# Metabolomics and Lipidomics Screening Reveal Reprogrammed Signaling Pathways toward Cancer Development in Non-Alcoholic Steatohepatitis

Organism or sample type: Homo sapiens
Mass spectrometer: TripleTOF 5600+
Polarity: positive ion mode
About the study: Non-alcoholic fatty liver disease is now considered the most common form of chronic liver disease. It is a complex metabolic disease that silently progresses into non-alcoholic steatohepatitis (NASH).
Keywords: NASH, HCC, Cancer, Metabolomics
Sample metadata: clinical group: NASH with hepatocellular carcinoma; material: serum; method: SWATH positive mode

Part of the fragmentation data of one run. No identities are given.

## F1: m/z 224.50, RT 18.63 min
- [55.0539,17]
- [57.0693,14]
- [73.0647,15]
- [77.0381,22]
- [81.0696,13]
- [91.0540,23]
- [93.0690,16]
- [107.0848,13]
- [121.0648,15]
- [133.0998,19]
- [140.9982,13]
- [145.1007,23]
- [149.0233,93]
- [159.0655,29]
- [161.0972,14]
- [165.0547,22]
- [177.0536,18]
- [177.1286,15]
- [179.0968,17]
- [189.1263,13]
- [205.1588,100]
- [206.1637,23]
- [207.1651,26]
- [214.0959,15]
- [217.1069,25]
- [219.1713,17]
- [220.1791,28]
- [222.1125,33]

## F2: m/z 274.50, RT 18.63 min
- [149.0236,100]
- [150.0276,11]
- [205.0860,9]
- [256.2997,10]
- [263.2358,6]
- [270.3143,6]

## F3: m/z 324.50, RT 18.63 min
- [69.0710,6]
- [91.0548,7]
- [95.0861,6]
- [105.0344,24]
- [112.8962,9]
- [119.0839,7]
- [121.1001,7]
- [131.0826,7]
- [133.0966,7]
- [141.0914,6]
- [147.0793,20]
- [163.0756,100]
- [164.0777,8]
- [197.9284,6]
- [261.2194,6]
- [263.2375,13]
- [279.2314,10]
- [281.2431,6]
- [295.2183,8]
- [297.2413,10]
- [301.1436,7]
- [304.2993,31]
- [305.3021,8]
- [313.2284,7]
- [315.1911,7]
- [317.2113,7]
- [321.2397,10]
- [322.2585,6]

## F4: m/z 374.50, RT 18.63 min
- [85.0277,23]
- [105.0333,16]
- [147.0761,4]
- [149.0227,11]
- [163.0744,100]
- [164.0775,18]
- [193.1013,5]
- [257.0703,13]
- [271.1551,6]
- [299.1597,4]
- [305.2469,6]
- [327.2328,4]
- [329.2454,5]
- [335.2802,7]
- [341.2648,17]
- [343.1596,7]
- [351.1946,5]
- [351.2469,4]
- [354.3348,7]
- [355.0699,5]
- [355.2654,5]
- [357.2897,5]
- [365.1361,24]
- [366.1406,5]
- [367.2274,6]
- [371.2427,5]

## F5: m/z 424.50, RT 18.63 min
- [85.0280,17]
- [133.0896,4]
- [315.1785,5]
- [341.2687,8]
- [385.2958,6]
- [400.3419,100]
- [401.3459,44]
- [402.3469,14]
- [405.2528,6]
- [407.2858,5]
- [408.2848,8]
- [409.2932,6]
- [410.3017,14]
- [411.3092,9]
- [417.2843,5]
- [421.2337,9]

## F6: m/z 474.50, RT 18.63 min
- [147.0654,26]
- [277.2190,24]
- [279.2307,34]
- [341.0136,50]
- [417.3006,30]
- [419.3130,26]
- [427.3183,27]
- [429.0849,37]
- [431.3441,24]
- [443.3127,27]
- [445.1211,47]
- [445.3272,50]
- [446.1173,22]
- [447.1184,22]
- [447.3414,33]
- [450.3558,47]
- [451.2958,28]
- [451.3592,24]
- [457.2834,24]
- [459.2957,45]
- [461.3249,59]
- [463.3372,53]
- [464.3139,100]
- [465.2578,46]
- [465.3512,89]
- [466.3624,29]
- [471.3315,47]
- [472.3421,46]

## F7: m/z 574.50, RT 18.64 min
- [341.3026,20]
- [464.2885,19]
- [512.2971,25]
- [512.4153,20]
- [550.3659,35]
- [551.3683,28]
- [553.3114,100]
- [554.3288,33]
- [555.3485,28]
- [556.4177,26]
- [558.3885,26]
- [559.2896,19]
- [559.3831,46]
- [560.3000,33]
- [560.3846,23]
- [561.3123,62]
- [562.3187,23]
- [563.3387,41]
- [564.3655,21]
- [564.4281,19]
- [565.3369,34]
- [567.1403,82]
- [567.2650,20]
- [568.1401,42]
- [569.1389,64]
- [570.3472,39]
- [571.3356,70]
- [572.3432,27]

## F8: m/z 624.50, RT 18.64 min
- [221.0805,8]
- [281.0469,8]
- [341.3008,9]
- [355.0663,24]
- [356.0709,11]
- [357.0664,8]
- [429.3355,9]
- [512.3033,17]
- [556.4402,10]
- [601.3569,9]
- [603.3980,19]
- [605.0970,6]
- [605.3268,11]
- [605.4399,8]
- [607.3725,11]
- [609.2856,6]
- [610.1859,52]
- [611.1772,37]
- [612.1781,18]
- [613.1877,9]
- [613.3232,6]
- [614.1820,8]
- [616.1684,34]
- [616.4391,7]
- [617.1814,15]
- [620.4290,100]
- [621.4335,41]
- [622.4346,19]

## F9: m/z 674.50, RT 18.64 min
- [184.0717,25]
- [391.3326,26]
- [429.0927,18]
- [489.3044,16]
- [585.3799,60]
- [586.3848,28]
- [600.4695,34]
- [616.1724,34]
- [617.1866,15]
- [651.4065,15]
- [652.4000,28]
- [655.3201,52]
- [656.3297,18]
- [657.3716,23]
- [658.3730,61]
- [659.3866,34]
- [660.3961,27]
- [661.4172,29]
- [662.4272,16]
- [663.4247,28]
- [664.4603,100]
- [665.3791,18]
- [665.4493,39]
- [666.3873,22]
- [666.4698,16]
- [667.3767,21]
- [669.3513,19]
- [671.3026,15]

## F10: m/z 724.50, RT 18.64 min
- [184.0754,100]
- [381.1074,30]
- [391.3371,26]
- [489.3020,22]
- [585.3662,38]
- [586.3824,68]
- [607.3584,22]
- [621.4044,36]
- [623.3338,41]
- [624.3465,22]
- [644.5015,46]
- [683.3460,23]
- [701.3846,28]
- [701.5466,29]
- [703.5722,28]
- [704.3597,24]
- [704.5681,28]
- [705.3894,23]
- [708.4906,67]
- [709.4854,77]
- [710.4915,34]
- [714.4580,31]
- [715.3205,22]
- [715.4131,22]
- [717.5402,31]
- [718.5635,31]
- [721.3068,31]
- [722.4843,24]

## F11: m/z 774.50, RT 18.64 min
- [184.0726,100]
- [688.5206,18]
- [689.5236,14]
- [735.5021,15]
- [751.4692,14]
- [752.5089,47]
- [753.4490,25]
- [753.5085,25]
- [755.4285,15]
- [755.4641,22]
- [756.5444,65]
- [757.4444,16]
- [757.5509,40]
- [758.2379,47]
- [758.5668,41]
- [759.2277,70]
- [759.4024,14]
- [760.2404,37]
- [760.5809,25]
- [761.2460,28]
- [761.5497,15]
- [765.5504,21]
- [766.5690,15]
- [767.5640,18]
- [768.5308,17]
- [769.4692,23]
- [770.4788,26]
- [771.4865,16]

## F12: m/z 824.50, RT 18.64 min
- [184.0728,30]
- [732.5403,8]
- [761.4680,7]
- [800.4920,7]
- [800.5760,8]
- [801.5960,9]
- [802.3969,7]
- [802.6075,7]
- [803.4418,8]
- [804.5491,18]
- [806.5700,100]
- [807.4634,8]
- [807.5720,43]
- [808.4666,12]
- [808.5723,26]
- [809.3304,8]
- [809.5463,9]
- [810.5179,9]
- [812.4341,6]
- [814.5457,10]
- [815.5052,6]
- [817.4497,6]
- [818.4858,13]
- [818.5373,9]
- [820.5219,51]
- [821.5227,13]
- [822.5405,15]
- [822.5812,9]

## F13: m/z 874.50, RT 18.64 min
- [546.3265,39]
- [579.5316,40]
- [589.1053,54]
- [603.5394,45]
- [604.5016,53]
- [642.4783,42]
- [776.5743,44]
- [850.7626,46]
- [851.4218,41]
- [853.4133,46]
- [854.4697,46]
- [855.4056,51]
- [857.4922,100]
- [858.5785,42]
- [858.9422,37]
- [860.4915,67]
- [861.6387,37]
- [862.2179,42]
- [863.5870,49]
- [864.6081,44]
- [865.5806,60]
- [866.5578,37]
- [867.4686,70]
- [868.4638,56]
- [869.4878,73]
- [870.5251,52]
- [871.4090,80]
- [871.5521,63]

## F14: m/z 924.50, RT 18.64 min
- [548.3141,38]
- [605.0938,48]
- [627.5351,47]
- [692.3877,59]
- [752.3732,64]
- [794.2709,45]
- [812.2901,46]
- [817.3492,37]
- [887.5569,43]
- [901.5212,77]
- [903.5826,48]
- [904.5593,61]
- [905.4654,51]
- [906.2648,85]
- [907.5920,44]
- [908.3008,44]
- [908.5033,39]
- [908.5552,44]
- [908.7305,92]
- [911.5767,39]
- [911.9142,39]
- [912.4724,66]
- [914.3716,39]
- [915.5060,100]
- [916.5787,39]
- [918.6178,79]
- [919.5903,81]
- [922.0203,78]

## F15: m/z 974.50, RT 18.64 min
- [543.2585,44]
- [546.3342,68]
- [547.3351,44]
- [548.3135,54]
- [618.4342,42]
- [846.2321,47]
- [898.2285,46]
- [906.2026,49]
- [952.3593,76]
- [952.5428,79]
- [953.3510,40]
- [953.6288,100]
- [956.4815,47]
- [958.5441,40]
- [959.5281,61]
- [961.4714,53]
- [962.1357,40]
- [962.6394,93]
- [963.6702,50]
- [964.6400,48]
- [965.3024,42]
- [965.5753,63]
- [967.4316,66]
- [967.5684,37]
- [969.5255,69]
- [969.9149,69]
- [970.5842,85]
- [972.1359,48]

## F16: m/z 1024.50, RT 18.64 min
- [544.3223,37]
- [546.3413,69]
- [548.3307,71]
- [549.3281,46]
- [616.1727,37]
- [708.3491,39]
- [710.2974,52]
- [999.6688,37]
- [1003.3945,100]
- [1004.3389,56]
- [1004.4521,38]
- [1004.6804,43]
- [1006.4557,43]
- [1006.6516,69]
- [1007.4352,81]
- [1007.6170,44]
- [1008.6505,37]
- [1009.4308,47]
- [1010.5714,68]
- [1011.5677,56]
- [1015.6232,38]
- [1016.5463,50]
- [1017.5283,47]
- [1018.7940,57]
- [1019.1412,50]
- [1020.3407,38]
- [1021.6675,41]
- [1022.6385,44]

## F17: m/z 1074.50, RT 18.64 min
- [534.2705,40]
- [546.3393,46]
- [548.3210,41]
- [586.3359,43]
- [978.1054,55]
- [1040.5181,49]
- [1050.6843,68]
- [1052.6862,46]
- [1053.6194,43]
- [1054.4530,78]
- [1054.5537,57]
- [1055.1005,86]
- [1055.5431,36]
- [1055.6327,43]
- [1056.3105,54]
- [1056.6346,43]
- [1057.4801,57]
- [1057.6066,50]
- [1060.6296,54]
- [1060.9935,97]
- [1061.6836,43]
- [1063.5348,57]
- [1065.6959,71]
- [1067.5731,100]
- [1067.6746,39]
- [1068.5127,43]
- [1071.6005,72]
- [1072.5841,61]

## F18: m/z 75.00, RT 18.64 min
- [53.0010,11]
- [55.0512,4]
- [56.0478,9]
- [59.0489,100]
- [60.0793,12]
- [61.0323,13]
- [69.0415,21]
- [70.0635,5]
- [72.0805,7]

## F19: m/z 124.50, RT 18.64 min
- [58.0307,6]
- [58.0635,58]
- [59.0474,40]
- [59.0720,22]
- [65.0374,23]
- [69.0692,6]
- [72.0797,18]
- [73.0645,27]
- [77.0381,11]
- [85.0548,7]
- [89.0562,11]
- [91.0533,8]
- [93.0388,5]
- [102.0463,6]
- [102.0884,6]
- [106.0654,5]
- [107.0764,7]
- [108.0785,7]
- [112.8934,8]
- [114.0895,12]
- [115.0522,10]
- [117.0648,7]
- [118.0862,100]
- [119.0856,12]
- [121.0269,15]
- [121.0590,7]
- [121.0992,6]
- [122.0956,10]

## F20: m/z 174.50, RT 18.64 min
- [55.0537,15]
- [65.0384,15]
- [67.0541,15]
- [69.0701,16]
- [77.0398,46]
- [79.0538,18]
- [91.0564,31]
- [93.0629,23]
- [102.0882,25]
- [105.0333,49]
- [105.0697,33]
- [107.0502,23]
- [115.0510,17]
- [121.0303,15]
- [135.0464,51]
- [135.0973,26]
- [142.0709,14]
- [149.0216,52]
- [149.1183,15]
- [155.0984,24]
- [157.0824,15]
- [158.1518,100]
- [161.0926,29]
- [162.1108,25]
- [163.0392,16]
- [163.0712,18]
- [163.1242,16]
- [164.0782,16]

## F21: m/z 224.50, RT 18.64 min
- [69.0684,19]
- [73.0638,20]
- [91.0548,19]
- [93.0664,17]
- [95.0860,17]
- [107.0866,23]
- [109.0987,20]
- [117.0717,19]
- [119.0881,15]
- [131.0891,23]
- [133.0992,17]
- [135.1145,21]
- [149.0233,100]
- [159.0654,33]
- [161.0960,32]
- [165.0558,15]
- [177.0562,22]
- [177.1294,16]
- [189.1179,17]
- [203.1025,15]
- [204.1379,19]
- [205.1609,84]
- [206.1626,15]
- [207.1627,22]
- [217.1096,33]
- [219.1759,26]
- [220.1826,25]
- [222.1097,16]

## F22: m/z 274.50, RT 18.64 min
- [149.0235,100]
- [150.0264,14]
- [161.0949,4]
- [201.0462,4]
- [205.0865,5]
- [256.3029,7]
- [263.2367,4]
- [270.3156,5]

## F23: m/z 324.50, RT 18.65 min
- [69.0684,5]
- [105.0319,19]
- [112.8935,6]
- [131.0830,6]
- [147.0800,18]
- [163.0740,100]
- [164.0780,12]
- [175.1107,6]
- [212.2355,6]
- [245.2276,7]
- [263.2342,8]
- [279.2298,14]
- [291.2421,7]
- [293.2250,7]
- [295.2242,7]
- [297.2378,8]
- [301.1356,7]
- [303.2311,14]
- [304.2983,35]
- [305.3000,8]
- [309.2404,6]
- [311.2625,6]
- [312.3258,8]
- [313.2424,16]
- [314.3402,5]
- [317.1132,10]
- [317.2024,8]
- [321.2434,15]

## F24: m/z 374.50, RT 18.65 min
- [85.0274,17]
- [105.0320,17]
- [149.0234,9]
- [163.0742,100]
- [164.0780,13]
- [199.0724,5]
- [257.0743,13]
- [299.1601,9]
- [329.2426,6]
- [341.2650,11]
- [343.1496,8]
- [352.3157,5]
- [365.1371,18]
- [366.1372,5]
- [367.2237,5]

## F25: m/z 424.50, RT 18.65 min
- [85.0272,20]
- [315.1793,5]
- [341.2636,9]
- [383.2866,7]
- [391.2863,5]
- [400.3408,100]
- [401.3450,54]
- [402.3471,11]
- [403.3175,4]
- [408.2856,8]
- [409.2924,6]
- [410.2994,14]
- [411.3054,7]
- [413.3363,4]
- [421.2289,13]

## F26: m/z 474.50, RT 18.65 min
- [184.0750,39]
- [279.2339,27]
- [341.0169,40]
- [417.3031,29]
- [419.3172,29]
- [429.0937,37]
- [429.3381,32]
- [433.3278,31]
- [443.3242,44]
- [445.1228,46]
- [445.3310,40]
- [447.3496,36]
- [449.3408,39]
- [450.3635,41]
- [451.3426,69]
- [453.3309,27]
- [455.3173,31]
- [459.3145,28]
- [461.3287,47]
- [463.3406,59]
- [464.3171,100]
- [465.2623,59]
- [465.3516,91]
- [466.3550,32]
- [467.2729,30]
- [467.3636,25]
- [471.3335,43]
- [472.3432,52]

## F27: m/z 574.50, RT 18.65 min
- [464.2888,23]
- [489.3302,20]
- [512.2997,26]
- [512.4161,24]
- [527.2515,27]
- [550.3688,30]
- [551.3413,21]
- [552.3689,23]
- [553.3155,100]
- [554.3320,46]
- [555.3392,44]
- [559.2952,42]
- [559.3846,50]
- [560.3056,38]
- [560.3976,25]
- [561.3159,68]
- [562.3157,23]
- [563.3255,43]
- [564.4474,22]
- [565.3480,53]
- [567.1495,98]
- [568.1430,32]
- [569.1431,50]
- [569.3286,30]
- [569.4289,20]
- [570.3478,37]
- [571.3380,82]
- [572.3515,36]

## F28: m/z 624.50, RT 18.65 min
- [221.0845,7]
- [341.3076,7]
- [355.0696,26]
- [356.0700,12]
- [429.3338,8]
- [512.3036,10]
- [556.4335,8]
- [603.4081,11]
- [604.4125,7]
- [605.1013,10]
- [605.3447,15]
- [607.2471,8]
- [607.3565,9]
- [608.4161,7]
- [609.3861,11]
- [610.1855,39]
- [610.4329,12]
- [611.1794,28]
- [612.1801,20]
- [613.1872,11]
- [614.1910,9]
- [616.1814,29]
- [617.1761,11]
- [617.3772,9]
- [619.3967,9]
- [620.4330,100]
- [621.4329,41]
- [622.4336,25]

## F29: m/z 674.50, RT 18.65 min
- [184.0744,21]
- [341.0162,12]
- [391.3302,25]
- [429.0853,17]
- [489.3033,19]
- [577.3809,13]
- [585.3770,42]
- [586.3859,15]
- [588.2150,12]
- [600.4646,28]
- [616.1795,28]
- [617.1833,19]
- [651.3756,13]
- [653.4088,21]
- [655.3253,57]
- [656.3486,16]
- [657.3564,18]
- [658.3926,42]
- [659.3756,21]
- [660.3968,12]
- [661.3268,13]
- [661.4014,25]
- [662.3976,22]
- [663.4138,14]
- [664.4550,100]
- [665.4512,57]
- [666.4545,17]
- [671.3516,13]

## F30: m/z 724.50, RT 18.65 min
- [184.0726,99]
- [381.1086,24]
- [585.3810,50]
- [586.3811,35]
- [587.3736,20]
- [623.3383,53]
- [624.3413,19]
- [644.4951,34]
- [684.3528,20]
- [701.3651,30]
- [701.4342,19]
- [702.3913,22]
- [703.5771,34]
- [704.3542,20]
- [706.1306,22]
- [707.4001,21]
- [708.4864,100]
- [709.4705,68]
- [710.4027,23]
- [711.4035,22]
- [713.4262,20]
- [714.3799,21]
- [715.3659,32]
- [717.4017,35]
- [718.4709,18]
- [718.5450,37]
- [719.4266,26]
- [721.4548,25]

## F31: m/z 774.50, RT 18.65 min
- [184.0727,100]
- [185.0780,14]
- [688.5219,17]
- [709.4244,11]
- [751.4780,12]
- [752.5250,32]
- [753.4368,11]
- [753.5052,36]
- [754.5332,25]
- [755.4967,10]
- [755.5425,22]
- [756.5377,79]
- [757.5534,28]
- [758.2305,52]
- [758.5765,16]
- [759.2264,41]
- [759.5735,11]
- [760.2305,21]
- [760.4115,11]
- [760.5789,16]
- [761.2687,10]
- [763.4349,15]
- [765.3448,11]
- [765.5529,10]
- [766.4824,16]
- [768.4741,20]
- [769.3952,11]
- [770.5773,14]

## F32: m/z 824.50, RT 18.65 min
- [184.0723,27]
- [437.2070,12]
- [548.3254,10]
- [564.4858,12]
- [761.4561,12]
- [800.5804,9]
- [802.4847,8]
- [804.5020,17]
- [804.5486,24]
- [805.5349,15]
- [806.5705,100]
- [807.5663,60]
- [808.5809,24]
- [809.5696,15]
- [810.5286,8]
- [811.4168,14]
- [811.5370,10]
- [812.5385,12]
- [813.4450,9]
- [814.5402,12]
- [817.4764,18]
- [817.6113,12]
- [818.4822,14]
- [818.6342,10]
- [820.5248,58]
- [821.4611,9]
- [821.5247,29]
- [822.5075,26]

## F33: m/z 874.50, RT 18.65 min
- [546.3212,53]
- [577.5323,52]
- [616.4370,51]
- [671.3056,49]
- [776.6113,47]
- [850.5507,91]
- [851.3168,44]
- [851.4781,47]
- [852.4313,49]
- [853.5618,44]
- [855.4070,77]
- [855.9937,66]
- [856.4710,44]
- [857.4619,44]
- [858.5532,44]
- [858.6375,49]
- [859.1036,49]
- [861.4577,100]
- [861.5688,53]
- [862.5462,61]
- [862.6218,63]
- [863.0174,44]
- [863.5751,50]
- [864.5845,66]
- [865.5776,61]
- [866.5372,55]
- [869.2498,55]
- [870.5684,99]

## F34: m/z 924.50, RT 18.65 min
- [546.3329,28]
- [547.3335,43]
- [589.1263,26]
- [605.0963,35]
- [617.1706,25]
- [628.5291,28]
- [766.3372,27]
- [782.0361,26]
- [826.2936,32]
- [901.5270,52]
- [902.5850,56]
- [903.5475,33]
- [904.8566,31]
- [905.0304,35]
- [907.4455,25]
- [909.5511,29]
- [910.5899,34]
- [911.3193,40]
- [913.0057,28]
- [913.4971,26]
- [915.5175,33]
- [916.5850,25]
- [917.5033,28]
- [918.5947,100]
- [919.4348,34]
- [919.5889,78]
- [921.4893,42]
- [924.4871,47]

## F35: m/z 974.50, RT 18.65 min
- [544.5038,23]
- [548.3235,23]
- [616.1804,35]
- [676.4172,35]
- [696.3619,32]
- [922.2307,24]
- [936.2888,26]
- [952.5416,48]
- [952.9470,37]
- [953.3220,52]
- [953.4097,30]
- [954.1470,22]
- [954.3144,26]
- [958.5616,37]
- [960.1965,26]
- [960.5651,22]
- [962.6219,83]
- [962.7963,34]
- [963.6284,100]
- [964.1751,28]
- [965.3140,41]
- [965.4351,30]
- [965.5464,24]
- [966.4993,37]
- [968.3962,30]
- [968.5497,28]
- [969.1806,28]
- [972.1315,36]

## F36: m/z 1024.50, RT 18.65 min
- [537.1960,59]
- [548.3066,64]
- [616.1688,43]
- [884.2242,81]
- [1000.6841,38]
- [1003.3765,48]
- [1003.5390,45]
- [1004.4029,64]
- [1004.5360,51]
- [1005.4431,71]
- [1006.6649,38]
- [1007.4786,61]
- [1008.9422,100]
- [1009.4937,39]
- [1009.5879,51]
- [1012.5048,42]
- [1013.5110,51]
- [1013.6124,51]
- [1015.3981,64]
- [1016.3119,71]
- [1016.6226,58]
- [1019.3229,49]
- [1019.5109,51]
- [1020.1648,64]
- [1021.4952,39]
- [1021.5665,100]

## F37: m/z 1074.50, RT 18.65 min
- [546.3292,100]
- [547.3306,31]
- [586.3224,49]
- [616.1886,33]
- [971.1908,32]
- [990.0830,33]
- [1050.6881,56]
- [1052.6249,51]
- [1052.7008,34]
- [1053.7247,56]
- [1054.5638,45]
- [1055.2717,59]
- [1060.5204,51]
- [1060.9021,34]
- [1061.6543,34]
- [1062.7467,51]
- [1064.3271,45]
- [1064.5134,51]
- [1064.7740,40]
- [1065.9062,51]
- [1066.5638,68]
- [1066.7122,37]
- [1068.5361,57]
- [1069.6505,45]
- [1071.4241,62]
- [1072.0750,34]
- [1072.4374,40]
- [1072.5934,31]

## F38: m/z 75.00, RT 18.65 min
- [53.0026,10]
- [53.0380,8]
- [55.0519,10]
- [59.0486,100]
- [61.0321,9]
- [69.0435,19]
- [70.0643,8]
- [72.0801,6]

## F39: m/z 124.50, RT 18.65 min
- [55.0536,6]
- [57.0700,6]
- [58.0644,54]
- [59.0482,47]
- [59.0707,26]
- [60.0443,6]
- [65.0372,27]
- [67.0490,10]
- [69.0310,7]
- [70.0646,10]
- [72.0790,12]
- [73.0634,20]
- [77.0381,16]
- [78.0397,7]
- [79.0518,22]
- [91.0525,13]
- [93.0563,19]
- [103.0518,7]
- [107.0711,11]
- [108.0809,14]
- [109.0091,10]
- [109.0622,15]
- [117.0692,17]
- [118.0858,100]
- [119.0868,16]
- [120.0853,7]
- [121.0289,19]
- [122.0973,16]

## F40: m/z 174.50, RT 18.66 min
- [57.0703,10]
- [77.0382,30]
- [91.0555,19]
- [102.0933,14]
- [103.0522,12]
- [105.0340,53]
- [105.0722,17]
- [107.0509,13]
- [112.8966,10]
- [115.0546,12]
- [130.0674,10]
- [133.0674,10]
- [135.0445,37]
- [135.1118,11]
- [149.0240,41]
- [152.0640,11]
- [156.0838,10]
- [157.0979,10]
- [158.0984,11]
- [158.1546,100]
- [161.0952,14]
- [162.1155,19]
- [163.0414,12]
- [163.0753,30]
- [163.1245,10]
- [164.0731,10]
- [165.0715,14]
- [170.0941,11]

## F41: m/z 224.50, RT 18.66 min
- [69.0692,15]
- [91.0538,22]
- [93.0697,16]
- [95.0852,15]
- [107.0867,18]
- [119.0858,16]
- [129.0696,19]
- [133.1026,18]
- [135.1175,17]
- [141.0019,17]
- [149.0235,87]
- [151.1106,16]
- [155.0743,16]
- [159.0657,46]
- [161.0982,27]
- [165.0560,18]
- [175.1451,16]
- [203.1037,25]
- [205.1589,100]
- [206.1649,23]
- [207.1666,22]
- [209.1547,16]
- [214.0911,22]
- [215.1305,23]
- [217.1091,34]
- [219.1781,47]
- [220.1864,44]
- [222.1153,32]

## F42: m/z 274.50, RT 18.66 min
- [57.0691,5]
- [149.0217,100]
- [150.0236,13]
- [205.0837,6]
- [245.2235,4]
- [256.2998,12]
- [270.3116,9]

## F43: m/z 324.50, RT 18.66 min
- [91.0523,7]
- [95.0836,7]
- [105.0315,23]
- [112.8937,7]
- [119.0831,6]
- [131.0831,9]
- [147.0787,24]
- [163.0734,100]
- [164.0763,14]
- [183.1032,6]
- [245.2242,7]
- [263.2336,9]
- [277.2142,6]
- [279.2314,14]
- [280.2397,6]
- [291.2449,7]
- [295.2240,7]
- [297.2422,7]
- [303.2362,10]
- [304.2985,30]
- [305.2997,9]
- [309.1833,6]
- [311.2357,7]
- [313.2405,8]
- [315.1908,8]
- [317.1118,6]
- [317.2092,8]
- [321.2403,15]

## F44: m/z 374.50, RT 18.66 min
- [85.0264,18]
- [105.0313,17]
- [149.0205,9]
- [163.0733,100]
- [164.0770,16]
- [199.0720,16]
- [257.0695,18]
- [271.1513,5]
- [299.1597,17]
- [301.2485,6]
- [329.2445,10]
- [335.2735,7]
- [341.2642,12]
- [343.1498,7]
- [347.2550,8]
- [365.1346,19]
- [366.1410,4]
- [367.2256,5]

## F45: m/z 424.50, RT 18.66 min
- [85.0272,21]
- [133.0924,4]
- [177.1152,4]
- [315.1808,4]
- [341.2669,9]
- [343.2602,5]
- [383.2842,5]
- [391.2843,6]
- [393.2988,4]
- [399.2527,6]
- [400.2495,6]
- [400.3403,100]
- [401.3426,48]
- [402.3450,10]
- [403.2232,5]
- [403.3200,7]
- [405.2625,7]
- [407.2703,5]
- [408.2873,10]
- [409.1850,5]
- [409.2907,7]
- [410.3000,15]
- [411.3094,9]
- [412.3177,4]
- [413.2857,6]
- [417.2902,4]
- [419.3198,5]
- [421.2307,14]

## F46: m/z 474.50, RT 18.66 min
- [147.0682,25]
- [279.2327,25]
- [341.0160,45]
- [401.3148,28]
- [419.3190,26]
- [429.0880,43]
- [429.3299,27]
- [443.3148,23]
- [445.1188,54]
- [445.3292,41]
- [446.1268,25]
- [447.3422,40]
- [449.3521,21]
- [450.3570,31]
- [451.3544,21]
- [453.2361,22]
- [453.3438,24]
- [455.3372,23]
- [459.3073,28]
- [461.3213,57]
- [463.3403,53]
- [464.3167,59]
- [465.2620,46]
- [465.3557,100]
- [466.3640,26]
- [469.2384,22]
- [471.3293,50]
- [472.3438,36]

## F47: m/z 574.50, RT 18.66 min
- [341.3008,19]
- [464.2889,21]
- [512.2983,32]
- [550.3770,24]
- [551.3863,25]
- [553.3122,100]
- [554.3226,36]
- [555.3495,63]
- [556.3585,19]
- [557.3544,29]
- [558.3826,20]
- [559.2958,28]
- [559.3807,41]
- [559.4643,19]
- [560.3049,41]
- [561.3120,58]
- [562.3165,39]
- [563.3230,68]
- [565.3417,44]
- [566.3006,19]
- [567.1381,93]
- [567.3657,28]
- [568.1389,29]
- [569.1329,57]
- [569.3122,24]
- [570.3351,34]
- [571.3339,60]
- [572.3449,38]

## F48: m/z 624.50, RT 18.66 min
- [221.0844,9]
- [341.3048,9]
- [355.0707,31]
- [356.0702,10]
- [357.0667,8]
- [429.3402,10]
- [512.3036,12]
- [556.4490,8]
- [601.3663,8]
- [603.3926,15]
- [604.3961,10]
- [605.0974,10]
- [608.3856,10]
- [609.3691,11]
- [610.1888,40]
- [610.4274,7]
- [611.1825,33]
- [612.1750,17]
- [613.1846,14]
- [613.3741,9]
- [614.1836,10]
- [616.1768,28]
- [617.1772,15]
- [617.3724,15]
- [619.3912,14]
- [620.4307,100]
- [621.4368,32]
- [622.4417,18]

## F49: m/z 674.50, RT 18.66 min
- [184.0719,30]
- [221.0846,16]
- [391.3384,20]
- [429.0933,25]
- [489.3044,24]
- [577.3729,18]
- [585.3774,67]
- [600.4692,27]
- [616.1801,34]
- [617.1881,31]
- [651.2780,27]
- [651.3704,20]
- [653.3610,15]
- [655.3175,100]
- [656.3254,22]
- [657.3150,20]
- [658.3863,48]
- [659.3838,24]
- [660.4219,18]
- [661.3403,25]
- [662.4153,19]
- [663.4351,29]
- [664.4484,97]
- [665.3721,15]
- [665.4530,47]
- [666.4556,15]
- [667.3126,16]
- [667.4289,16]

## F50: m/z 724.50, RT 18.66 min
- [184.0733,97]
- [365.1357,25]
- [381.1075,20]
- [490.3045,18]
- [585.3847,45]
- [586.3849,38]
- [587.3823,24]
- [621.4141,25]
- [623.3399,47]
- [624.3262,23]
- [644.4968,23]
- [701.3676,39]
- [701.5581,20]
- [703.5881,30]
- [704.4039,25]
- [706.3166,17]
- [707.3593,19]
- [708.4860,100]
- [709.4310,40]
- [709.4916,21]
- [710.4909,24]
- [713.3311,17]
- [714.3789,19]
- [716.3909,17]
- [717.5488,23]
- [718.5607,24]
- [720.5203,20]
- [721.4742,19]

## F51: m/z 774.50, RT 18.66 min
- [184.0715,100]
- [437.2115,17]
- [616.1693,12]
- [710.4473,12]
- [751.4730,15]
- [752.5295,26]
- [753.4912,39]
- [754.4819,20]
- [755.4628,14]
- [756.5380,65]
- [757.5593,23]
- [758.2118,34]
- [758.5469,18]
- [759.1967,12]
- [759.2615,28]
- [760.2166,20]
- [760.5735,13]
- [761.2305,12]
- [761.4193,17]
- [761.5646,13]
- [762.4861,15]
- [763.4213,16]
- [763.4830,13]
- [766.5377,15]
- [767.3468,21]
- [767.5430,14]
- [768.4854,16]
- [770.5247,15]
